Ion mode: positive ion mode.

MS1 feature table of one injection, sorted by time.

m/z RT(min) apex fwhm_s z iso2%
106.906 11.00 9.1e0 19 - -
263.901 11.00 8.1e0 11 - -
100.886 11.00 4.1e0 7 - -
159.968 11.02 1.1e1 9 - -
103.959 11.02 1.1e1 7 - -
114.961 11.04 2.1e1 9 - -
147.930 11.04 1.7e1 11 - -
109.511 11.04 7.1e0 5 - -
128.953 11.05 1.6e1 19 - -
110.981 11.05 1.3e1 11 - -
281.043 11.05 1.1e1 9 - -
389.814 11.05 9.1e0 9 - -
102.962 11.05 8.1e0 20 - -
239.899 11.07 8.1e0 7 - -
223.071 11.07 4.1e0 9 - -
250.861 11.09 1.6e1 8 - -
313.902 11.09 1.4e1 13 - -
101.097 11.09 1.1e1 15 - -
281.049 11.09 1.1e1 8 - -
124.965 11.10 1.3e1 6 - -
149.022 11.10 9.2e0 7 - -
126.966 11.10 9.1e0 10 - -
244.882 11.12 1.5e1 14 - -
155.971 11.12 8.8e0 5 - -
207.158 11.12 5.1e0 7 - -
241.884 11.14 3.1e1 28 - -
187.928 11.14 2.3e1 7 - -
181.925 11.14 2.0e1 6 - -
130.966 11.14 1.4e1 10 - -
281.243 11.14 1.1e1 11 - -
142.962 11.14 9.6e0 8 - -
392.281 11.14 7.1e0 8 - -
128.027 11.14 7.1e0 9 - -
114.964 11.16 2.6e1 11 - -
391.280 11.16 1.6e1 12 - -
223.989 11.16 1.1e1 8 - -
306.885 11.19 1.1e1 10 - -
236.938 11.19 7.5e0 12 - -
100.773 11.19 6.1e0 9 - -
125.967 11.21 2.2e1 16 - -
181.922 11.21 2.0e1 6 - -
102.507 11.21 1.8e1 28 - -
113.016 11.21 1.7e1 5 - -
108.907 11.22 9.1e0 7 - -
158.001 11.22 8.1e0 11 - -
110.959 11.24 8.1e0 11 - -
244.006 11.24 3.0e0 5 - -
102.008 11.26 1.1e1 34 - -
161.967 11.26 6.1e0 6 - -
101.177 11.27 7.7e0 7 - -
147.936 11.29 3.1e1 17 - -
181.925 11.29 1.8e1 10 - -
242.886 11.29 1.5e1 9 - -
111.967 11.29 1.0e1 16 - -
149.936 11.31 1.9e1 10 - -
124.961 11.31 1.7e1 3 - -
100.185 11.33 6.2e0 6 - -
149.026 11.34 1.7e1 9 - -
128.030 11.34 1.4e1 11 - -
155.001 11.34 1.2e1 10 - -
153.127 11.36 1.3e1 16 - -
103.961 11.36 1.1e1 31 - -
187.929 11.38 2.5e1 10 - -
135.971 11.38 2.5e1 18 - -
245.882 11.39 2.3e1 6 - -
125.962 11.39 2.1e1 8 - -
119.958 11.39 1.5e1 31 - -
111.519 11.39 1.4e1 10 - -
391.287 11.41 1.5e1 10 - -
109.967 11.43 1.4e1 7 - -
114.961 11.44 2.9e1 16 - -
140.951 11.44 2.7e1 6 - -
156.984 11.44 1.8e1 9 - -
100.284 11.44 7.1e0 7 - -
102.504 11.46 1.6e1 10 - -
119.954 11.46 1.5e1 12 - -
189.920 11.46 9.1e0 7 - -
102.968 11.46 6.4e0 10 - -
101.777 11.46 6.0e0 8 - -
291.892 11.48 1.7e1 9 - -
153.959 11.48 1.3e1 18 - -
282.274 11.48 8.1e0 4 - -
108.907 11.48 6.1e0 6 - -
142.988 11.50 2.6e1 5 - -
130.967 11.50 1.2e1 14 - -
313.897 11.50 1.0e1 7 - -
335.276 11.50 1.0e1 8 - -
179.068 11.51 1.1e1 14 - -
125.967 11.53 2.2e1 7 - -
391.284 11.53 1.5e1 18 - -
126.965 11.53 1.1e1 7 - -
176.949 11.53 6.2e0 11 - -
100.642 11.53 6.1e0 7 - -
245.880 11.55 2.6e1 9 - -
100.321 11.55 1.4e1 6 - -
100.359 11.55 9.3e0 10 - -
112.959 11.56 1.8e1 20 - -
211.432 11.56 6.1e0 10 - -
149.934 11.58 2.2e1 12 - -
250.861 11.58 1.4e1 17 - -
